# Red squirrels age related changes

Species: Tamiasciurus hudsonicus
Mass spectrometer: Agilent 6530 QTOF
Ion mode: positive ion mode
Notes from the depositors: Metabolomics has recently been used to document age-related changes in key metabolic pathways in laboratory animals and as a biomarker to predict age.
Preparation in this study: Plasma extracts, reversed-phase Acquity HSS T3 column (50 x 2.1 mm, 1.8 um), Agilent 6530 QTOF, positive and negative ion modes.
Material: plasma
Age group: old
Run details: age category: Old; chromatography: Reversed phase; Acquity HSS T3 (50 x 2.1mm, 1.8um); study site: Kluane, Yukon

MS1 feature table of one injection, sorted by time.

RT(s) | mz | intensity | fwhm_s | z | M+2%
1406 | 527.401 | 3.8e3 | 3 | 2 | -
1406 | 507.341 | 3.6e3 | 4 | - | -
1406 | 529.349 | 3.3e3 | 3 | - | -
1406 | 530.378 | 1.8e4 | 3 | 2 | -
1406 | 948.719 | 7.4e3 | 4 | 1 | -
1406 | 499.354 | 7.3e3 | 3 | 2 | -
1406 | 955.696 | 5.3e3 | 2 | - | -
1406 | 563.846 | 4.3e3 | 3 | - | -
1406 | 511.850 | 4.0e3 | 3 | - | -
1406 | 703.548 | 3.8e3 | 5 | - | -
1406 | 522.360 | 3.6e3 | 9 | - | -
1406 | 505.398 | 3.5e3 | 3 | - | -
1407 | 447.345 | 8.6e3 | 4 | 1 | 16
1407 | 485.332 | 3.7e3 | 2 | - | -
1407 | 477.844 | 3.6e3 | 4 | - | -
1407 | 876.728 | 3.2e3 | 4 | - | -
1407 | 463.840 | 1.7e4 | 3 | 2 | -
1407 | 904.721 | 1.1e4 | 3 | - | -
1407 | 455.331 | 5.4e3 | 5 | 2 | -
1407 | 463.313 | 4.4e3 | 2 | - | -
1407 | 464.843 | 3.2e3 | 2 | - | -
1408 | 441.826 | 1.1e4 | 3 | 1 | -
1408 | 860.666 | 9.6e3 | 3 | 1 | -
1408 | 891.706 | 6.2e3 | 5 | - | -
1408 | 419.313 | 5.8e3 | 4 | - | -
1408 | 653.474 | 4.5e3 | 4 | - | -
1408 | 911.771 | 3.5e3 | 3 | - | -
1408 | 422.296 | 1.4e4 | 3 | 2 | -
1408 | 420.316 | 3.8e3 | 4 | - | -
1408 | 571.402 | 3.6e3 | 2 | 1 | -
1408 | 419.806 | 3.5e3 | 3 | - | -
1409 | 772.614 | 1.0e4 | 5 | 1 | -
1409 | 799.607 | 3.7e3 | 2 | - | -
1409 | 661.529 | 1.1e4 | 4 | 1 | 12
1409 | 755.588 | 3.4e3 | 3 | 1 | -
1410 | 728.588 | 9.3e3 | 3 | 1 | -
1410 | 319.259 | 7.0e3 | 4 | - | -
1410 | 742.506 | 7.0e3 | 3 | 1 | -
1410 | 711.565 | 3.6e3 | 3 | - | -
1410 | 692.539 | 3.3e3 | 2 | - | -
1410 | 718.502 | 2.1e4 | 3 | - | -
1410 | 594.449 | 2.0e4 | 3 | 1 | -
1410 | 453.335 | 1.8e4 | 15 | 1 | -
1410 | 684.561 | 8.6e3 | 3 | 1 | 17
1410 | 265.252 | 3.3e3 | 3 | - | -
1411 | 541.353 | 1.7e4 | 4 | 1 | -
1411 | 817.589 | 5.4e3 | 2 | - | -
1411 | 525.361 | 1.2e4 | 3 | 1 | -
1411 | 640.533 | 7.1e3 | 3 | - | -
1411 | 800.581 | 4.7e3 | 4 | - | -
1412 | 369.276 | 7.9e3 | 3 | - | -
1412 | 557.440 | 2.1e4 | 4 | 1 | 9
1413 | 673.579 | 1.2e4 | 17 | - | -
1413 | 513.413 | 1.5e4 | 3 | 1 | -
1413 | 101.965 | 8.5e3 | 41 | - | -
1413 | 675.522 | 6.3e3 | 4 | 1 | 18
1413 | 666.619 | 5.7e3 | 23 | - | -
1413 | 569.387 | 3.6e3 | 3 | - | -
1413 | 155.003 | 3.5e3 | 42 | - | -
1414 | 469.385 | 1.0e4 | 3 | 1 | -
1414 | 781.628 | 3.7e3 | 13 | - | -
1414 | 425.362 | 6.0e3 | 3 | 1 | -
1414 | 585.382 | 6.0e3 | 3 | - | -
1414 | 144.970 | 3.3e3 | 32 | - | -
1415 | 917.722 | 1.4e4 | 29 | - | -
1415 | 881.747 | 7.4e3 | 23 | - | -
1415 | 687.550 | 6.7e3 | 13 | 1 | -
1415 | 919.728 | 4.0e3 | 29 | - | -
1415 | 608.465 | 3.6e3 | 4 | 1 | -
1415 | 467.378 | 3.4e3 | 3 | - | -
1415 | 455.319 | 7.4e3 | 10 | 1 | -
1415 | 895.756 | 4.7e3 | 22 | - | -
1415 | 867.733 | 4.2e3 | 22 | 1 | 36
1416 | 853.726 | 1.3e4 | 22 | 1 | -
1416 | 802.600 | 6.2e3 | 3 | 1 | 27
1416 | 421.334 | 4.0e3 | 3 | - | -
1416 | 185.109 | 3.6e3 | 21 | - | -
1416 | 874.775 | 3.5e3 | 21 | - | -
1416 | 667.620 | 3.3e3 | 21 | - | -
1416 | 126.986 | 5.1e3 | 43 | - | -
1416 | 717.557 | 4.6e3 | 6 | 1 | 39
1416 | 876.733 | 3.6e3 | 20 | - | -
1417 | 880.745 | 1.8e4 | 22 | - | -
1417 | 918.726 | 9.1e3 | 29 | - | -
1417 | 707.568 | 7.9e3 | 4 | 1 | -
1417 | 485.361 | 7.8e3 | 4 | 1 | -
1417 | 723.508 | 4.7e3 | 4 | - | -
1417 | 756.562 | 4.4e3 | 4 | 1 | -
1417 | 931.764 | 4.3e3 | 22 | 1 | -
1417 | 709.582 | 3.8e3 | 14 | - | -
1417 | 865.689 | 3.6e3 | 13 | - | -
1417 | 461.362 | 3.5e3 | 5 | - | -
1417 | 99.969 | 2.1e4 | 41 | - | -
1417 | 141.960 | 1.7e4 | 42 | - | -
1418 | 127.957 | 1.2e4 | 58 | - | -
1418 | 595.422 | 3.4e3 | 4 | - | -
1418 | 863.698 | 3.3e3 | 11 | 1 | -
1418 | 729.560 | 3.2e3 | 4 | 1 | -
1418 | 655.492 | 1.5e4 | 6 | 1 | 14
1418 | 801.675 | 5.2e3 | 3 | - | -
